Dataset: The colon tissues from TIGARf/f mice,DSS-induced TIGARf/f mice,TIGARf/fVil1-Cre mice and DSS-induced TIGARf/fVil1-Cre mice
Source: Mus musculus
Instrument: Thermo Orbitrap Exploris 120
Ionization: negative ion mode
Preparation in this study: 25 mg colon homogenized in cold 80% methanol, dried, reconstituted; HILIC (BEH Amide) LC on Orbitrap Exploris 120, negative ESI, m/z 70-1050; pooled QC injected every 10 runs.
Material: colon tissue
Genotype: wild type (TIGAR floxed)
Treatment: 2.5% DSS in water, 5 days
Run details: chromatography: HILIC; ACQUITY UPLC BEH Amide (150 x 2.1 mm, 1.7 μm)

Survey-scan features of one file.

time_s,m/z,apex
302,187.0419,5.0e7
302,201.0381,9.1e6
302,221.0123,1.9e6
302,247.0136,1.9e6
302,89.0244,1.5e8
302,186.0456,1.2e7
302,174.0020,2.0e6
303,243.9681,3.3e6
303,171.0275,1.8e6
303,173.9626,1.5e6
303,202.0788,1.4e6
303,90.0278,4.7e6
305,352.1243,3.5e6
305,325.0889,1.7e7
305,262.0932,7.7e6
305,298.0699,7.3e6
305,244.0827,4.7e6
305,85.0044,1.7e6
305,112.9856,1.2e6
305,89.0245,1.7e7
307,98.0248,1.7e7
307,361.1247,4.0e6
307,183.0023,1.4e6
308,146.9660,2.5e6
310,85.0043,1.9e6
312,85.0043,1.8e6
315,146.9660,2.9e6
316,85.0043,1.9e6
318,409.3108,1.3e6
318,87.0088,1.2e6
320,217.0030,8.4e6
320,146.9660,2.8e6
322,85.0043,1.9e6
324,218.1034,1.4e6
324,201.0255,1.2e6
325,85.0043,1.9e6
327,134.0473,1.6e6
327,85.0043,1.6e6
327,101.0244,5.1e6
333,341.0832,8.3e6
333,314.0649,3.3e6
334,278.0882,1.7e7
334,260.0776,1.0e7
334,140.0354,5.9e6
334,170.0459,2.6e6
334,134.0473,1.6e6
334,184.0615,2.1e6
334,235.9736,1.4e6
337,156.9908,9.7e7
337,352.9442,3.8e7
337,450.9215,2.3e7
337,254.9679,1.8e7
337,548.8988,1.2e7
337,646.8757,1.1e7
337,744.8528,5.9e6
337,842.8294,3.2e6
337,630.9018,1.7e6
337,940.8064,1.6e6
337,202.0788,1.8e6
337,532.9248,1.8e6
337,434.9476,3.2e6
338,336.9710,4.5e6
338,181.0718,3.2e6
338,238.9940,2.8e6
339,141.0170,1.5e7
339,320.9971,1.4e6
340,235.9737,1.4e6
340,260.0777,1.5e6
341,221.0308,1.2e6
341,89.0244,5.2e6
341,278.0882,2.4e6
341,71.0139,1.9e6
341,101.0245,1.9e6
341,102.0197,1.5e6
341,87.0088,1.3e6
342,179.0562,2.5e6
342,116.0718,1.6e6
342,113.0245,1.4e6
342,409.3109,1.3e6
342,134.0473,1.8e6
345,146.9660,1.2e6
345,215.0328,1.2e6
345,85.0044,1.2e6
346,208.9850,3.0e6
346,403.1024,1.3e6
346,79.9573,5.0e6
346,286.9779,2.1e6
347,124.0074,2.1e8
347,249.0220,7.8e6
347,125.0107,4.6e6
347,499.0511,3.9e6
347,374.0361,1.9e6
347,749.0805,1.6e6
347,624.0660,1.4e6
347,119.9761,3.0e6
347,125.0068,1.6e6
347,202.0788,1.3e6
347,89.0244,1.2e6
348,146.0459,2.0e6
348,271.0040,6.8e6
348,119.9762,1.4e6
348,208.9850,4.7e6
348,89.0244,1.4e6
349,182.0320,4.4e6
349,139.0262,2.8e6
350,85.0043,1.3e6
350,128.0354,4.1e6
350,213.0129,1.4e6
351,134.0473,1.6e6
351,85.0043,1.2e6
354,237.0914,5.7e6
360,146.9660,4.6e6
360,85.0043,1.2e6
362,221.0307,1.4e6
362,70.3377,2.1e6
362,903.0056,1.5e6
362,567.0064,1.5e6
362,821.0022,1.2e6
362,649.0094,1.5e6
363,79.4492,2.6e6
363,455.0129,1.8e6
363,731.0121,1.2e6
363,1002.0483,2.4e6
363,141.0170,3.6e8
363,305.0231,1.8e8
363,387.0256,1.7e8
363,469.0289,1.3e8
363,551.0321,1.2e8
363,223.0200,9.6e7
363,633.0352,8.9e7
363,715.0382,6.5e7
363,797.0413,2.6e7
363,879.0441,1.6e7
363,961.0470,1.1e7
363,70.3377,4.4e6
363,127.0013,3.5e6
363,291.0073,2.7e6
363,537.0167,2.3e6
363,961.5486,1.7e6
363,209.0043,1.4e6
363,701.0223,1.3e6
364,1043.0502,4.8e6
364,373.0100,2.5e6
364,920.0466,1.9e6
364,202.0788,6.3e6
364,203.0870,1.7e6
364,124.0017,1.6e6
364,619.0194,1.4e6
364,738.9994,1.2e6
365,143.9915,2.3e6
365,985.0078,1.6e6
365,656.9965,1.2e6
367,143.9915,2.3e6
368,221.0307,1.7e6
368,119.0170,1.2e6
369,85.0043,1.3e6
373,146.9660,5.5e6
383,88.0404,1.5e7
385,212.0653,1.2e6
385,88.0404,4.1e7
385,130.0622,7.5e6
386,283.1137,8.2e6
386,85.0295,6.4e6
386,215.0398,2.1e6
386,436.1647,1.2e6
387,129.0194,6.8e6
388,245.0432,2.7e6
389,146.9660,3.9e6
400,74.0247,1.3e6
402,146.9660,5.5e6
402,74.0248,2.4e6
412,242.0799,4.7e7
412,316.1167,3.0e7
412,145.0619,2.5e7
412,313.1130,5.5e6
412,402.1643,4.0e6
412,573.2195,2.5e6
412,299.1014,1.9e6
412,128.0354,1.2e6
412,127.0513,4.4e6
413,230.0395,5.4e6
415,73.0295,4.0e6
415,101.0244,1.3e6
416,117.0194,2.2e7
416,73.0295,8.2e6
416,99.0088,1.4e6
419,104.0353,1.6e6
419,179.0561,3.5e7
419,239.0773,5.7e6
419,161.0456,3.7e6
419,215.0328,1.6e6
420,73.0295,4.7e6
425,214.0486,2.0e7
426,71.0139,1.5e6
427,115.0037,1.8e6
432,146.9660,4.4e6
434,217.0030,1.8e6
435,174.0408,7.2e6
439,174.0407,1.7e6
439,129.0194,1.4e6
439,359.0442,2.1e6
440,146.0459,1.0e8
440,128.0353,2.0e7
440,102.0561,1.3e7
440,315.0810,8.7e6
440,337.0629,3.4e6
440,168.0278,2.5e6
440,183.9707,1.5e6
441,231.0234,3.4e6
446,146.9660,4.4e6
450,132.0303,5.8e6
465,146.9660,4.2e6
467,606.0743,9.0e6
467,628.0562,2.0e6
468,662.1019,2.4e6
468,540.0538,2.1e6
471,333.0593,1.7e6
475,96.9601,2.7e7
475,174.9375,5.5e6
475,194.9275,3.8e6
475,252.9148,2.4e6
476,194.9059,5.5e6
476,133.0143,1.8e6
478,146.9660,3.8e6
480,565.0478,3.3e6
484,78.9590,5.9e6
484,210.0285,2.3e6
484,133.0143,2.1e6
484,96.9696,1.6e6
498,146.9660,4.0e6
528,611.1445,4.6e6
528,305.0687,3.2e6
555,146.9660,4.2e6
567,146.9660,4.3e6
574,146.9660,4.4e6
588,146.9660,4.3e6
643,146.9660,4.0e6
658,146.9660,3.4e6
675,146.9660,4.0e6
678,146.9660,4.2e6
682,146.9660,4.3e6
685,146.9660,3.9e6
699,146.9660,4.0e6
700,409.3107,6.3e6
719,146.9660,3.5e6
724,146.9660,3.6e6
728,146.9660,3.7e6
733,146.9660,4.1e6
735,384.9709,1.2e6
738,146.9660,4.4e6
740,146.9660,4.5e6
748,146.9660,5.2e6
749,94.9806,2.0e6
750,154.9474,1.7e6
750,172.9579,1.7e6
752,94.9806,2.1e6
752,232.9247,3.9e6
752,256.9611,2.7e6
753,292.8915,1.5e6
756,119.0170,1.6e6
758,94.9806,1.8e6
768,94.9806,1.5e6
769,311.1687,1.5e6
771,143.1078,1.2e6
771,255.2330,3.8e6
772,146.9660,2.3e6
777,205.1598,1.4e6
781,73.0295,2.6e6
782,73.0295,2.5e6
797,146.9660,3.3e6
805,146.9660,3.2e6
808,146.9660,3.2e6
822,146.9660,3.0e6
826,146.9660,3.1e6
844,146.9660,3.0e6
852,85.0043,1.6e6
859,146.9660,2.9e6
862,146.9660,2.8e6
866,146.9660,3.0e6
869,146.9660,3.0e6
884,146.9660,3.0e6
893,146.9660,3.0e6
897,146.9660,2.9e6
